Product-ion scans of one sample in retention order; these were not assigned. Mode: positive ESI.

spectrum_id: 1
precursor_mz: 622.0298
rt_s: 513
peakList:
  128.993: 5
  159.129: 4
  168.073: 5
  175.137: 6
  183.086: 5
  184.064: 5
  186.011: 4
  212.918: 6
  219.210: 5
  232.919: 4
  239.234: 4
  247.973: 4
  248.979: 5
  269.925: 4
  280.274: 4
  280.942: 4
  286.937: 7
  287.960: 4
  293.053: 4
  350.949: 4
  356.291: 4
  415.972: 4
  431.208: 4
  455.999: 5
  476.030: 6
  483.772: 5
  524.040: 4
  535.676: 4
  540.012: 15
  565.663: 5
  568.660: 4
  578.878: 4
  603.406: 4
  619.364: 13
  620.404: 6
  622.034: 100

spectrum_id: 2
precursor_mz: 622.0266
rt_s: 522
peakList:
  74.880: 5
  83.086: 6
  99.081: 11
  185.950: 5
  206.963: 6
  207.955: 5
  212.917: 6
  245.938: 7
  247.935: 6
  268.227: 4
  269.941: 6
  270.016: 5
  287.950: 6
  289.928: 5
  290.007: 6
  324.321: 5
  352.937: 5
  371.937: 5
  413.980: 10
  414.668: 6
  455.998: 6
  467.143: 5
  477.991: 14
  509.147: 6
  515.331: 5
  540.005: 13
  542.021: 4
  558.006: 5
  565.468: 5
  573.366: 5
  593.442: 7
  602.604: 5
  619.320: 5
  619.365: 22
  620.366: 11
  622.032: 100

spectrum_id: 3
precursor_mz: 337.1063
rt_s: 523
peakList:
  90.976: 8
  155.980: 8
  174.092: 12
  184.084: 10
  185.079: 15
  185.124: 10
  222.949: 12
  243.049: 5
  273.041: 8
  284.304: 9
  298.280: 13
  298.319: 74
  312.876: 7
  337.104: 100

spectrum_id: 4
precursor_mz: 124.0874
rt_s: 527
peakList:
  80.050: 26
  83.059: 20
  105.029: 27
  115.966: 32
  116.972: 17
  124.088: 100

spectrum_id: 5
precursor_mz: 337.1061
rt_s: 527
peakList:
  184.074: 7
  184.981: 9
  263.912: 7
  264.277: 6
  298.320: 9
  299.312: 12
  321.321: 12
  322.146: 6
  323.399: 7
  330.333: 7
  337.107: 100

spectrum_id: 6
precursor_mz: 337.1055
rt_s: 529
peakList:
  97.100: 5
  160.041: 5
  183.174: 10
  233.898: 7
  292.093: 6
  298.309: 32
  329.771: 13
  337.107: 100

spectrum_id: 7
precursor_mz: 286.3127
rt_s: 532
peakList:
  85.102: 10
  115.963: 5
  228.896: 6
  261.891: 26
  263.889: 7
  279.907: 22
  284.251: 6
  286.312: 100

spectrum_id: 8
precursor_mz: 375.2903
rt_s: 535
peakList:
  157.998: 4
  166.068: 3
  257.138: 5
  277.946: 6
  283.148: 6
  331.225: 4
  356.888: 3
  373.320: 4
  375.290: 100

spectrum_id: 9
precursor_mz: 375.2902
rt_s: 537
peakList:
  128.955: 6
  154.947: 10
  179.108: 7
  228.980: 4
  268.178: 5
  318.148: 8
  349.074: 9
  373.264: 15
  373.297: 8
  375.290: 100

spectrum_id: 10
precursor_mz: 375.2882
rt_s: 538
peakList:
  178.116: 6
  221.969: 7
  270.855: 7
  331.146: 8
  373.109: 6
  375.292: 100

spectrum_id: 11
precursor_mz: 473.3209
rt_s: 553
peakList:
  137.008: 3
  137.137: 4
  147.120: 3
  173.034: 5
  178.904: 3
  179.037: 3
  179.129: 4
  183.011: 4
  195.141: 4
  211.065: 4
  217.108: 4
  230.105: 4
  248.181: 5
  249.071: 47
  257.008: 3
  272.987: 5
  302.125: 3
  305.127: 35
  306.132: 7
  330.112: 4
  334.957: 7
  339.185: 6
  355.982: 6
  361.196: 99
  361.975: 4
  362.152: 4
  362.199: 35
  383.331: 4
  400.154: 6
  407.749: 4
  417.266: 36
  453.716: 6
  459.327: 4
  470.334: 6
  471.332: 10
  473.321: 100

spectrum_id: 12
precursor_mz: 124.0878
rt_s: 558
peakList:
  115.964: 15
  124.088: 100

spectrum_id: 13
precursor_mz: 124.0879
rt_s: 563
peakList:
  115.961: 6
  124.088: 100

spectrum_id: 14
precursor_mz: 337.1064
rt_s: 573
peakList:
  77.041: 16
  143.104: 22
  184.890: 10
  200.033: 11
  308.902: 14
  334.232: 7
  335.046: 10
  335.218: 7
  337.105: 100

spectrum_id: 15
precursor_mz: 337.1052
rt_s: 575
peakList:
  85.102: 12
  167.015: 8
  280.266: 5
  300.284: 8
  335.145: 19
  335.303: 7
  337.107: 100

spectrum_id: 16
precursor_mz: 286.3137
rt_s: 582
peakList:
  83.073: 11
  99.118: 14
  103.072: 11
  111.044: 12
  135.116: 12
  215.891: 10
  217.887: 12
  225.116: 11
  228.900: 8
  233.898: 12
  243.884: 8
  245.888: 6
  249.269: 14
  252.208: 11
  256.863: 8
  256.891: 5
  261.883: 9
  263.911: 8
  268.308: 13
  279.906: 39
  280.898: 12
  281.916: 21
  286.313: 100

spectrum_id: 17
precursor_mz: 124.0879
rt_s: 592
peakList:
  115.964: 6
  124.087: 100

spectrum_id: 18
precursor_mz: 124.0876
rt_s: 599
peakList:
  97.069: 12
  124.088: 100

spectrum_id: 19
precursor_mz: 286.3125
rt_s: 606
peakList:
  85.102: 9
  130.084: 10
  139.005: 12
  165.115: 8
  192.874: 9
  228.907: 10
  230.893: 10
  238.873: 8
  242.849: 9
  243.292: 7
  243.886: 9
  251.908: 7
  252.920: 12
  256.889: 8
  261.858: 15
  261.904: 25
  263.896: 7
  268.247: 13
  269.926: 8
  279.902: 20
  281.889: 5
  286.312: 100

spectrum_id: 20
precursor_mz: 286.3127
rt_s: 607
peakList:
  115.073: 11
  117.960: 8
  150.070: 8
  155.111: 5
  203.889: 7
  220.869: 6
  223.866: 7
  228.903: 15
  233.902: 14
  235.117: 12
  235.899: 7
  238.885: 8
  242.175: 7
  243.885: 12
  246.904: 11
  251.916: 7
  256.887: 13
  258.892: 11
  261.901: 28
  265.887: 11
  267.196: 7
  268.269: 5
  286.311: 100

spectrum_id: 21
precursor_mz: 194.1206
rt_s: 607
peakList:
  89.059: 12
  135.044: 23
  154.966: 9
  194.121: 100

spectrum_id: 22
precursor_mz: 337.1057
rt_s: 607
peakList:
  146.088: 17
  214.246: 6
  235.131: 9
  326.880: 6
  335.221: 19
  335.248: 15
  337.108: 100

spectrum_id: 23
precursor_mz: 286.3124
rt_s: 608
peakList:
  100.020: 11
  111.116: 12
  131.003: 9
  137.067: 9
  169.052: 9
  183.008: 5
  212.890: 7
  221.186: 12
  228.899: 8
  234.901: 9
  239.875: 7
  243.051: 15
  243.114: 14
  243.181: 8
  261.895: 18
  262.901: 12
  263.888: 9
  264.896: 8
  281.896: 10
  281.920: 14
  286.311: 100

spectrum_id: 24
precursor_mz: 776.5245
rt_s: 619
peakList:
  86.096: 3
  104.107: 2
  119.087: 3
  125.003: 7
  146.985: 12
  184.075: 100
  185.075: 5
  186.078: 3
  189.165: 2
  209.144: 2
  358.313: 2
  385.280: 2
  386.284: 3
  388.298: 2
  389.299: 2
  415.319: 3
  498.221: 2
  571.476: 4
  593.458: 17
  594.458: 6
  595.462: 2
  631.555: 3
  632.558: 1
  635.517: 4
  636.521: 3
  637.560: 2
  674.517: 2
  717.449: 14
  718.447: 3
  772.586: 12
  773.523: 4
  773.584: 14
  774.023: 2
  774.594: 6
  774.619: 6
  776.519: 57

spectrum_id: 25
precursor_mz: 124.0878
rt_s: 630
peakList:
  81.068: 5
  124.088: 100

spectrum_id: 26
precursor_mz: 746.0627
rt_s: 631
peakList:
  86.096: 1
  124.998: 5
  146.984: 5
  166.072: 1
  184.074: 100
  185.076: 6
  363.994: 1
  383.272: 1
  450.298: 2
  476.315: 1
  478.324: 2
  551.506: 2
  552.509: 1
  573.489: 1
  577.516: 2
  578.518: 2
  603.534: 2
  697.471: 2
  698.461: 1
  734.494: 1
  734.568: 13
  735.569: 6
  736.580: 2

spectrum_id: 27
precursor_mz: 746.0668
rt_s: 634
peakList:
  86.096: 2
  125.002: 5
  146.982: 10
  184.039: 2
  184.075: 100
  185.076: 4
  258.164: 1
  363.979: 1
  478.331: 4
  496.231: 1
  521.269: 1
  551.507: 2
  552.514: 2
  573.498: 3
  574.494: 1
  577.522: 2
  578.522: 1
  603.529: 1
  604.548: 1
  697.479: 2
  731.553: 2
  734.507: 2
  734.570: 20
  735.577: 11
  736.580: 2
  742.540: 1
  744.478: 1

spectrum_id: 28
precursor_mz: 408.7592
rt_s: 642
peakList:
  125.003: 96
  139.107: 31
  141.003: 31
  143.005: 31
  144.999: 32
  146.976: 35
  156.003: 34
  163.024: 71
  173.014: 32
  177.011: 86
  181.025: 30
  181.055: 36
  185.003: 45
  190.991: 30
  193.015: 44
  197.050: 34
  207.059: 43
  208.074: 36
  228.989: 35
  239.042: 34
  264.254: 42
  295.260: 30
  313.165: 39
  313.203: 34
  331.215: 55
  332.222: 34
  335.163: 45
  339.186: 100
  349.181: 42
  350.220: 36
  351.177: 42
  352.175: 36
  357.200: 55
  365.325: 32
  367.175: 36
  368.205: 48

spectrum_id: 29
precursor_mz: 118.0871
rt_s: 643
peakList:
  116.972: 11
  117.874: 6
  117.924: 6
  117.961: 16
  117.981: 8
  118.086: 100
  118.113: 4

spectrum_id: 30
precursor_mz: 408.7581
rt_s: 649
peakList:
  83.084: 41
  102.073: 45
  111.119: 42
  120.901: 32
  145.016: 45
  155.008: 32
  160.959: 45
  160.991: 32
  163.011: 68
  169.033: 52
  177.006: 38
  189.013: 42
  193.059: 57
  199.163: 41
  205.031: 59
  211.924: 38
  215.942: 33
  218.073: 58
  223.018: 58
  229.069: 33
  255.086: 70
  257.070: 41
  289.077: 46
  333.190: 51
  339.162: 43
  339.193: 54
  341.169: 35
  349.175: 57
  354.201: 52
  356.196: 35
  357.187: 100
  363.327: 35
  364.212: 33
  367.196: 65
  382.205: 38
  408.764: 48

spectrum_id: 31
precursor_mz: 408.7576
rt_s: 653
peakList:
  83.064: 25
  145.020: 45
  146.984: 33
  153.013: 34
  153.995: 30
  156.981: 39
  163.017: 64
  169.007: 34
  176.991: 37
  181.024: 34
  184.070: 63
  189.002: 61
  189.062: 33
  203.026: 36
  205.009: 29
  211.080: 42
  242.065: 49
  259.024: 30
  259.996: 36
  269.967: 31
  273.025: 39
  274.034: 45
  300.120: 27
  321.101: 34
  331.170: 30
  331.223: 69
  336.199: 45
  337.172: 60
  339.173: 47
  341.181: 100
  354.197: 83
  358.187: 31
  359.193: 73
  360.190: 33
  367.196: 61
  406.328: 45

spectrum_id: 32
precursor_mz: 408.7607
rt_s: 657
peakList:
  90.997: 21
  105.027: 34
  144.973: 22
  145.007: 31
  147.016: 22
  149.015: 22
  153.023: 35
  153.995: 20
  163.019: 50
  184.071: 51
  189.004: 26
  198.050: 26
  198.968: 22
  199.006: 38
  203.022: 66
  209.014: 21
  211.028: 20
  213.045: 22
  215.009: 20
  222.191: 23
  233.928: 34
  242.078: 34
  258.007: 22
  259.087: 47
  265.256: 22
  284.145: 27
  331.178: 62
  339.181: 74
  341.173: 25
  349.091: 23
  349.185: 36
  357.205: 100
  359.175: 20
  359.201: 27
  380.203: 21
  386.762: 29

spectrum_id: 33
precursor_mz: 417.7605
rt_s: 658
peakList:
  102.098: 85
  109.098: 46
  141.989: 40
  144.997: 38
  146.980: 44
  174.992: 77
  176.992: 35
  184.083: 40
  188.009: 52
  191.012: 100
  193.010: 38
  215.945: 48
  225.102: 67
  236.056: 38
  239.996: 42
  275.009: 42
  291.106: 69
  303.123: 48
  312.889: 54
  315.142: 40
  336.179: 52
  338.709: 50
  339.147: 42
  339.198: 73
  349.189: 58
  357.203: 50
  366.203: 50
  367.205: 65
  368.196: 42
  369.200: 46
  371.192: 50
  371.258: 40
  372.191: 33
  375.202: 56
  405.749: 44
  408.780: 52

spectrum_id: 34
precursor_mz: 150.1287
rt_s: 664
peakList:
  134.099: 6
  150.129: 100

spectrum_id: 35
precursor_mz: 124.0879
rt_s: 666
peakList:
  115.963: 5
  124.088: 100

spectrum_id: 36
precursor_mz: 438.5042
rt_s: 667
peakList:
  95.088: 3
  143.015: 2
  144.994: 3
  149.996: 2
  158.994: 4
  159.973: 3
  170.054: 3
  188.038: 3
  191.003: 4
  199.033: 4
  205.041: 2
  221.085: 3
  232.013: 3
  240.098: 3
  241.209: 4
  242.287: 4
  244.267: 11
  254.293: 3
  271.992: 3
  272.303: 4
  284.016: 3
  349.126: 2
  349.192: 5
  351.197: 4
  352.174: 2
  367.204: 5
  369.194: 6
  379.239: 2
  404.770: 3
  408.737: 3
  417.265: 3
  418.252: 3
  419.228: 4
  419.341: 3
  436.870: 4
  438.506: 100

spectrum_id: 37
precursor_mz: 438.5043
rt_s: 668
peakList:
  98.107: 2
  130.992: 3
  160.017: 3
  160.030: 3
  160.118: 2
  171.032: 2
  172.994: 3
  177.004: 4
  181.052: 3
  184.074: 5
  185.212: 3
  186.988: 2
  195.026: 2
  195.066: 4
  208.934: 4
  213.016: 2
  233.060: 2
  240.102: 3
  240.242: 3
  241.221: 2
  244.263: 9
  245.266: 3
  254.284: 3
  255.070: 2
  281.110: 2
  285.132: 3
  331.182: 3
  333.168: 4
  367.197: 7
  367.223: 5
  369.203: 3
  370.202: 3
  396.247: 4
  406.269: 2
  407.962: 3
  438.505: 100

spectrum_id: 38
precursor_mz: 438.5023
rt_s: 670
peakList:
  85.101: 1
  116.986: 2
  119.086: 2
  131.003: 2
  134.000: 1
  139.999: 2
  143.003: 1
  163.020: 2
  177.006: 2
  184.070: 4
  185.013: 2
  186.043: 2
  187.028: 2
  189.011: 2
  191.006: 1
  199.001: 2
  203.126: 1
  205.011: 1
  215.254: 1
  229.021: 2
  244.269: 4
  301.137: 2
  333.174: 3
  349.188: 5
  350.148: 2
  367.193: 2
  369.204: 2
  371.199: 1
  378.257: 2
  395.764: 3
  396.743: 2
  400.236: 2
  405.260: 4
  406.763: 3
  419.262: 2
  438.508: 100

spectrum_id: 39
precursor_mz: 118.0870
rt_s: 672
peakList:
  104.957: 4
  118.087: 100

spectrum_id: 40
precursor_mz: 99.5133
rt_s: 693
peakList:
  88.004: 12
  97.009: 100

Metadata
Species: Mus musculus
Instrument: Bruker impact HD (Q-TOF)
Preparation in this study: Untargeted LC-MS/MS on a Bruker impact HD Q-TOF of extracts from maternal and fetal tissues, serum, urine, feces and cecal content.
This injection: time: embryonic day 17.5; material: fetal brain
Title: Maternal and fetal metabolites during MIA (mouse) Streptomycin/control E17.5
MassIVE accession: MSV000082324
